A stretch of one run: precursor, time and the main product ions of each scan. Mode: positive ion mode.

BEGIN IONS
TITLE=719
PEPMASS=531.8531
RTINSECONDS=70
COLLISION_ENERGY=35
89.0594 98
157.0937 71
165.0900 91
233.0666 76
277.2155 86
361.3192 75
515.3577 100
END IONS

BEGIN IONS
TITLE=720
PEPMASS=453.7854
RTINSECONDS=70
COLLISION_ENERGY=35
89.0595 100
103.0385 28
106.1171 26
133.0859 56
145.0572 27
183.8572 27
186.1192 27
202.8683 26
239.1482 64
240.1521 42
291.8250 28
445.3186 33
END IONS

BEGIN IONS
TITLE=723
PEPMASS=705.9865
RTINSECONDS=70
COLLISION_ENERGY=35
89.0600 100
195.0280 63
261.7798 75
296.8499 67
608.0792 65
645.3099 63
654.5972 71
698.1710 71
END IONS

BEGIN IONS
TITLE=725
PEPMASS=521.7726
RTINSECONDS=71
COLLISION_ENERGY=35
86.9671 50
89.0594 87
93.9397 44
120.0733 53
133.0858 100
146.0262 63
181.0369 51
202.2278 54
257.1677 52
404.9230 61
END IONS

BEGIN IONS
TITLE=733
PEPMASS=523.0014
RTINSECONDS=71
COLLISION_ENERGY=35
89.0595 100
95.9443 59
107.8905 75
133.0858 77
162.9219 69
179.0525 59
247.9936 66
310.6719 67
END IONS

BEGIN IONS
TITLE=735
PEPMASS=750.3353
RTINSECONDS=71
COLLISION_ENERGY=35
89.0596 68
108.1299 50
126.9621 67
216.8312 72
222.0039 74
232.1455 82
284.3365 74
298.9912 100
340.6684 76
399.8118 90
END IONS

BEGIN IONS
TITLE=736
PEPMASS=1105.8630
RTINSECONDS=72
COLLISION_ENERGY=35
117.8697 54
159.8819 85
210.1014 73
284.0052 100
331.6722 76
492.5981 80
647.7808 85
670.6665 83
694.7117 80
741.8702 84
801.6816 97
882.3407 83
END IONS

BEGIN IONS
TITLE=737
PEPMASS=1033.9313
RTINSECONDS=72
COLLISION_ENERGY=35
133.0856 81
329.2754 97
364.3687 89
380.4323 83
393.7998 87
400.1695 94
423.0195 88
638.1537 91
793.0306 100
END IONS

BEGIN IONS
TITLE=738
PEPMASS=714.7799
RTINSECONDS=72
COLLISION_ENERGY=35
89.0601 100
106.0063 56
113.0600 66
143.8609 65
259.1711 94
278.9272 65
352.6862 57
367.1019 71
429.3904 60
END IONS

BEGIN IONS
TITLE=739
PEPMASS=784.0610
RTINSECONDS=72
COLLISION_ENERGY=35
87.0439 36
89.0594 58
99.9760 32
100.0061 34
112.1088 40
118.0620 44
133.0857 100
228.8005 62
241.1628 55
347.1597 56
396.1403 70
682.2081 70
758.0790 68
END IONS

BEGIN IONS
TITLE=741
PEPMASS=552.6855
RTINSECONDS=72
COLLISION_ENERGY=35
89.0595 100
122.9845 31
133.0861 62
209.0657 28
216.9802 26
232.1007 28
352.8001 26
476.7467 28
508.3499 28
535.4558 32
END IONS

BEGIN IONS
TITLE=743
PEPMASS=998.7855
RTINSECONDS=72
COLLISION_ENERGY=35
163.0780 75
193.0764 66
196.7783 68
213.1798 83
397.9404 87
633.8350 100
922.7932 98
END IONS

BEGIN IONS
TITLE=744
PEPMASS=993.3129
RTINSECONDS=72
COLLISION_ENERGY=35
98.8701 26
133.0857 100
144.1821 29
147.1402 38
153.1780 31
169.0202 36
177.1119 48
197.1166 40
296.1080 43
328.0413 55
505.5855 45
966.9766 56
END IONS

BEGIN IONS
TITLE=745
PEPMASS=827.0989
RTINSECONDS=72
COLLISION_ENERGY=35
98.9678 52
104.0027 50
124.1205 57
141.8544 68
158.9708 71
195.8479 70
262.1953 100
584.9587 88
597.1923 87
END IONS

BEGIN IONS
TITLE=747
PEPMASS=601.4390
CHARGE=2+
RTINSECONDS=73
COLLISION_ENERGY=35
133.0857 33
144.1089 9
173.4615 100
177.1123 9
187.1051 10
205.5351 10
207.8619 9
281.6212 10
351.1052 11
363.3220 10
417.2607 16
457.5102 12
468.3765 11
585.4472 11
622.7120 14
744.9822 11
800.7964 11
856.8109 15
END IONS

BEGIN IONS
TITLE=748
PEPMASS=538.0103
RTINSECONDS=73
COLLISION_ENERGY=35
89.0595 100
132.0243 53
133.0856 82
181.9396 47
240.8618 53
257.7356 47
325.3787 53
END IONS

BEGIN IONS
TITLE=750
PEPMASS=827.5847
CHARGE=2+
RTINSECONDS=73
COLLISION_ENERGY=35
141.4005 5
144.5558 4
151.2436 4
173.4624 100
268.1281 6
281.3206 6
391.4304 6
401.2227 6
463.1210 7
473.5907 7
576.0259 6
737.1640 6
1003.4298 7
1609.1259 7
END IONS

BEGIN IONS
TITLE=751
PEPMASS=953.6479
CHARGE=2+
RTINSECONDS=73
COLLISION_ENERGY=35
167.5411 13
173.4619 100
199.4291 13
204.2415 13
204.9220 13
222.8569 13
239.3485 13
243.4857 13
267.8881 15
337.6959 14
352.9296 13
414.5641 13
500.2993 13
514.2643 15
580.2412 16
608.1867 14
1292.1185 15
1343.7944 17
END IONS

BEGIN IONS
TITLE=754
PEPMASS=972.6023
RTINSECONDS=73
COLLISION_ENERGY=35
158.0389 72
183.0538 100
200.2324 88
252.1939 100
313.1565 83
327.9401 86
421.3495 100
END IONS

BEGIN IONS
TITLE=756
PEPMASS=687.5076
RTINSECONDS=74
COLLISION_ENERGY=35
87.0438 56
89.0595 100
133.0858 76
182.9618 35
225.0790 32
END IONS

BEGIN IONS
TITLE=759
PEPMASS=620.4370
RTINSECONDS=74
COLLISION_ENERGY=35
89.0596 24
121.0643 16
133.0858 27
147.0804 11
190.2318 10
192.8343 11
233.1904 14
275.1116 10
277.2159 14
380.0965 11
583.8123 12
603.4076 33
620.4396 100
END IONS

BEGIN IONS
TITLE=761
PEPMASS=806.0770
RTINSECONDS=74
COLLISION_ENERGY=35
87.0440 49
89.0594 100
133.0858 73
154.9338 43
156.9395 43
160.0013 44
179.9420 39
196.1108 54
218.8123 46
264.2975 42
268.7511 56
334.6623 50
399.2079 53
404.6503 49
537.1456 57
578.5288 63
589.7397 55
797.0013 57
END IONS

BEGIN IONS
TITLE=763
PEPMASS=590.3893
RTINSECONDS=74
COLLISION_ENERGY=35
97.9708 98
190.1053 88
198.9806 86
286.0148 96
445.2900 85
492.1802 100
END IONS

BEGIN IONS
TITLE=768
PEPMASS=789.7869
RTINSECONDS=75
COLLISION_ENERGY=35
86.0886 29
89.0593 61
100.0978 36
103.0093 32
123.1028 43
133.0856 100
175.8243 52
182.0221 50
369.1912 62
624.7750 64
682.4915 60
737.5812 67
END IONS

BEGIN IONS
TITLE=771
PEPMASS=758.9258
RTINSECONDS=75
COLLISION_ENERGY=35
85.9661 28
87.0438 27
89.0594 100
118.9440 33
133.0858 52
163.8311 42
179.8497 43
221.1381 50
263.3015 54
283.2624 80
379.2481 51
414.3591 56
431.0144 55
565.5126 52
574.1298 53
673.8387 57
END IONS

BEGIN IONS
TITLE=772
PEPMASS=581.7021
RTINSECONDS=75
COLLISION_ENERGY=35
75.9167 74
89.0596 100
98.1322 59
133.0856 69
287.0382 64
340.9586 71
END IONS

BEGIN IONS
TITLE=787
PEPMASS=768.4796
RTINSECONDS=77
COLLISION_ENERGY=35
87.0438 27
89.0595 96
133.0857 100
150.8733 31
238.0185 34
246.2829 39
325.1745 32
338.1266 34
447.9356 33
551.8352 39
END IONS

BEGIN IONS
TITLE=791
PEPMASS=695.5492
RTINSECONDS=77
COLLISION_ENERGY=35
173.4585 100
173.4679 16
177.1118 49
199.1251 16
221.1383 30
224.8544 8
270.9959 8
333.2177 9
341.3402 8
393.6418 9
411.9885 8
420.7162 16
496.3354 11
686.9971 13
689.8010 15
691.7620 10
693.2096 14
693.6541 9
END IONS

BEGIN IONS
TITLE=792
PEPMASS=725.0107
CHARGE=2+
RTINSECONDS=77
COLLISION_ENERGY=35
133.0856 45
157.5682 8
173.4597 100
177.1118 21
181.5685 7
182.3186 8
186.2666 7
199.1249 13
205.4921 7
216.8015 8
221.1382 15
290.7122 9
312.8922 8
332.7879 8
467.2449 9
509.5007 9
917.1693 9
998.9910 9
END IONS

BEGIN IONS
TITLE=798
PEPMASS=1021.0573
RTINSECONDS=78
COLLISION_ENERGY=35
107.8877 28
113.1331 29
117.0911 35
133.0858 100
148.9343 33
155.1322 42
314.3471 39
347.7929 39
360.0358 40
507.7894 39
534.3680 48
781.6740 58
969.4114 43
END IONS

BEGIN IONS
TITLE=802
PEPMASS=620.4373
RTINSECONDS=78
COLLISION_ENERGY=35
89.0595 37
95.9898 17
133.0859 14
166.9708 13
177.1118 24
190.2444 13
277.2158 22
370.0422 13
410.0235 14
429.0799 14
603.4100 42
620.4407 100
END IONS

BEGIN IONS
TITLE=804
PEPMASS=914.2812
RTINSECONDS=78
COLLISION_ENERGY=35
166.5746 6
173.4599 100
177.1115 17
199.1257 9
221.1386 12
245.1033 7
265.1638 9
294.6082 8
295.0572 7
343.8909 7
354.6938 8
369.7698 9
438.8206 8
630.9122 10
642.8083 8
769.6462 7
911.8496 14
914.2791 12
END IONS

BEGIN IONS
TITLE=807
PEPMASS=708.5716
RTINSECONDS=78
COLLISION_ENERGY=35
87.0444 30
89.0602 100
101.9749 9
107.9525 10
133.0867 78
177.1133 39
209.2316 11
221.1397 13
221.7932 10
227.2017 18
383.1429 14
437.1299 13
439.2068 22
495.2705 35
514.7401 12
551.3315 27
607.3932 14
663.4583 31
END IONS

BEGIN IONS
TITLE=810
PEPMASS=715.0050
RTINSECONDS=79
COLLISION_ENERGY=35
87.0445 31
89.0602 100
102.0570 9
102.0678 17
124.0809 13
133.0867 55
177.1134 34
221.1390 18
242.8132 10
300.3157 8
306.6898 8
403.0350 10
633.3751 9
END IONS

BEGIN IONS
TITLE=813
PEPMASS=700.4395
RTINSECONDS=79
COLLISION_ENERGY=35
173.4610 100
177.1118 82
199.1254 23
221.1380 42
229.6516 12
265.1642 12
269.2405 12
273.6782 13
283.1756 19
356.0090 13
455.7953 15
459.2818 14
671.2770 19
683.5298 34
696.1057 14
698.3282 16
698.4362 21
698.5491 18
END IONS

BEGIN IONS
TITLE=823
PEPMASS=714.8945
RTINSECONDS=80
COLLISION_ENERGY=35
87.0445 48
89.0602 100
124.0808 9
131.0026 10
133.0867 63
146.0943 13
177.1133 32
203.1141 9
221.1387 16
239.1495 9
340.0614 8
356.1008 9
489.7002 10
END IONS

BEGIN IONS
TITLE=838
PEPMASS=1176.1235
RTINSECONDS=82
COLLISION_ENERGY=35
109.0781 26
133.0854 100
151.8939 28
207.1915 38
220.1062 43
225.1590 34
289.7903 37
352.3423 42
508.3038 45
621.4167 38
END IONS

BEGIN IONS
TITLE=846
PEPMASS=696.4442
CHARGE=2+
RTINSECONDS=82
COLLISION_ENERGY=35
122.5711 5
133.0857 20
141.3823 5
158.9826 6
173.4601 100
177.1123 8
189.2345 7
221.1378 14
222.6299 7
228.0916 7
229.3217 8
334.4196 7
1345.9584 9
END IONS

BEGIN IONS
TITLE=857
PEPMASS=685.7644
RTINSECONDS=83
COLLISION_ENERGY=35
173.4536 17
173.4626 100
177.1120 30
197.2308 7
221.1375 11
240.6765 8
243.1520 14
245.6895 8
280.6460 10
300.1808 8
309.4844 8
338.7092 8
371.0960 9
481.5087 13
507.5815 8
668.5331 11
669.0345 9
683.7640 14
END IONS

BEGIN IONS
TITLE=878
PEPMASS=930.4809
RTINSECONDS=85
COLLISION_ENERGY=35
94.5637 5
94.6490 5
98.1095 6
113.5620 7
114.2618 6
115.7733 6
145.2323 8
148.5834 7
151.6568 7
160.4440 8
170.3707 7
173.4600 100
174.3972 9
204.5511 8
241.8398 8
END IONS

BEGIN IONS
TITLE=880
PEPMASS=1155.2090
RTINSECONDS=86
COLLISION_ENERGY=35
163.0720 74
170.1014 99
171.0760 100
226.2661 70
952.2668 96
1126.9602 88
END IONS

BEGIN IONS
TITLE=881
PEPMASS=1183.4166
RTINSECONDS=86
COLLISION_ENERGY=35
142.0142 60
147.1795 68
151.0451 67
152.0383 72
164.1924 84
173.9438 62
245.0886 78
258.9367 85
417.7626 78
483.4308 88
723.9772 94
803.9579 85
1081.2046 100
END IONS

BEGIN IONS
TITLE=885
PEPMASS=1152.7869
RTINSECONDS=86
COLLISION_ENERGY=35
204.1636 78
264.8776 82
290.1637 88
331.9004 90
488.0124 97
500.0535 88
946.4590 100
END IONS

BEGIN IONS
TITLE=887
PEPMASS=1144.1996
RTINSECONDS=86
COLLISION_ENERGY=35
148.8506 35
150.0932 33
171.0762 100
208.8374 39
219.8008 35
233.0254 46
236.0747 40
257.0992 37
362.4385 40
503.1053 39
534.9200 44
702.4880 56
702.5546 40
817.9688 43
1119.5515 67
END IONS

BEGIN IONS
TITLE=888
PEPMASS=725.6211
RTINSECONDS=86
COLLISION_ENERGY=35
87.0444 25
89.0602 100
96.9159 14
120.0025 12
133.0867 60
148.0538 12
177.1124 25
221.1389 22
304.6933 12
596.0822 13
625.4426 13
708.8108 14
END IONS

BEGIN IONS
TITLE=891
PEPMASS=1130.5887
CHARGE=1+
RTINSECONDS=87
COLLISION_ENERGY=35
107.1178 23
107.8777 27
127.0864 34
138.8459 29
169.1083 33
171.0758 36
172.8409 32
207.0903 35
292.9112 39
380.1894 36
1130.5741 100
END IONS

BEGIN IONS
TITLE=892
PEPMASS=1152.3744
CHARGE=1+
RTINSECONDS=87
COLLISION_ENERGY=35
119.9629 51
127.0862 71
134.9918 60
147.0345 69
150.1612 67
171.0760 100
181.1436 74
216.9324 73
238.1178 91
283.3324 88
292.3522 80
535.2767 77
626.7579 80
636.9703 80
732.7137 80
804.9912 90
886.0848 86
END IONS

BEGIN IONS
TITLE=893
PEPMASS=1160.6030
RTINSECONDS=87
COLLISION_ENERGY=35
127.0862 54
146.0532 57
148.1149 55
268.9789 69
290.7434 75
313.1838 77
387.1354 75
436.9266 80
522.4919 83
549.8935 96
798.3498 100
822.3890 81
END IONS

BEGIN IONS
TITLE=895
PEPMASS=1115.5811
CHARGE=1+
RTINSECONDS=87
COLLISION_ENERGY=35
143.0814 55
171.0760 100
396.0614 67
611.0601 71
732.5648 69
786.4201 71
865.0299 71
1096.2004 75
END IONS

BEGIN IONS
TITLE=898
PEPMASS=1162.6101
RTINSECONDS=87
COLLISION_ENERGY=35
144.1658 40
155.0813 51
171.0762 100
274.7417 49
288.6843 48
311.2080 50
382.2477 51
617.1466 54
647.8970 52
818.7966 49
1042.0157 59
END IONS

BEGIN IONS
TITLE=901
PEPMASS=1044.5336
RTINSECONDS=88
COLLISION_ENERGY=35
101.0647 29
114.0059 30
130.9954 41
131.9575 33
246.0520 43
259.0623 45
273.9797 47
275.9778 38
293.8666 43
339.8957 46
488.1786 49
577.3916 50
993.3927 56
1044.5299 100
END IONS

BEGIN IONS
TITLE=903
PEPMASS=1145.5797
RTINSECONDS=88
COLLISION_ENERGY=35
120.0808 30
139.0703 30
155.0815 41
156.8141 30
171.0763 72
201.2524 35
242.1116 39
256.2453 38
329.0582 35
330.6852 38
691.9687 46
846.0689 50
1114.5726 50
1119.5314 52
1145.5962 100
END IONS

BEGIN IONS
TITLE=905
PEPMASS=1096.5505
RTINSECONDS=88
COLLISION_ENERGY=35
112.0060 25
127.0863 51
133.0857 46
171.0760 58
176.7865 36
206.1306 43
208.8388 35
221.1368 36
232.9420 36
237.8586 35
258.0195 35
306.7187 38
370.8720 48
431.8329 46
755.1528 48
819.7420 47
950.5724 42
1096.5527 100
END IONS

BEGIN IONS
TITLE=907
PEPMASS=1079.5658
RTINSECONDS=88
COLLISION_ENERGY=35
127.0867 34
138.1500 36
143.0815 40
163.9674 33
169.9938 38
171.0762 100
301.2746 46
315.0388 43
430.2838 50
457.1244 44
493.2855 41
560.9185 54
1037.5156 47
1072.3914 63
END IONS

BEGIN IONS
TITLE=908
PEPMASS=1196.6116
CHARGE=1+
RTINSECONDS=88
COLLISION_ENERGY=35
127.0865 27
171.0761 42
183.1500 32
190.0493 31
194.0519 26
208.7981 25
212.2226 25
226.1184 36
236.1311 26
242.1674 25
242.1816 29
279.2806 29
299.7486 31
884.4450 33
955.4344 30
1196.6006 100
END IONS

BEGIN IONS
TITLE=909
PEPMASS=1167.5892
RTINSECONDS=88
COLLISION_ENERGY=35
112.1288 17
120.0804 27
133.9413 19
150.1773 22
171.0758 42
209.9591 20
213.1857 23
273.2793 27
290.0584 23
305.2841 25
355.2605 28
692.1984 29
693.0154 28
817.3911 29
823.4349 27
947.5566 28
1141.1699 31
1167.5853 100
END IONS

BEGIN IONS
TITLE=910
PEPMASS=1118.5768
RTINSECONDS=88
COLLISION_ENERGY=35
116.0036 14
120.0807 24
127.0859 15
129.1012 19
143.0809 20
143.8386 16
144.8527 17
155.0815 29
171.0763 35
212.8535 17
214.9968 17
380.1933 25
482.0356 24
501.5757 22
839.1139 22
1118.5668 100
END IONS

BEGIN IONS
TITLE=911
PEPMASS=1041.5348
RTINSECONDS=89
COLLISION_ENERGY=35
120.8923 16
127.0864 26
129.1020 24
133.0857 19
140.8696 18
143.8853 19
161.9445 20
171.0764 36
182.1616 20
213.0442 26
280.8837 22
293.1722 26
360.8402 27
406.3407 23
476.2555 25
484.5223 24
729.1367 30
1041.5243 100
END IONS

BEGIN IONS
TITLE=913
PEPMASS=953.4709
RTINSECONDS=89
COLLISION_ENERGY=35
105.9537 52
143.0815 51
151.9279 45
155.0813 56
155.0962 43
171.0762 100
226.1174 97
226.1339 51
277.1704 61
280.0167 58
388.4728 64
655.0522 68
698.0237 75
805.3817 63
820.9615 65
END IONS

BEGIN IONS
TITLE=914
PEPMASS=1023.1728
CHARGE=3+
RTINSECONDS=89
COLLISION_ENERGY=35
164.9714 6
171.0763 20
173.4548 34
173.4640 100
184.7719 6
206.4165 6
225.4668 7
238.4740 7
282.1437 6
282.4946 7
308.3741 8
348.5491 7
542.4205 8
692.5966 7
990.1299 11
1017.5023 14
1399.7628 8
END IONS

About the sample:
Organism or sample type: Homo sapiens
Instrument: Obitrap ID-X Tribrid
This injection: material: tibial bone; method: reversed-phase C18, positive ESI, lipidomics; decomposition stage: Fresh; clinical group: deceased body donor; time: 2-10 days (fresh, pre-placement)
Study: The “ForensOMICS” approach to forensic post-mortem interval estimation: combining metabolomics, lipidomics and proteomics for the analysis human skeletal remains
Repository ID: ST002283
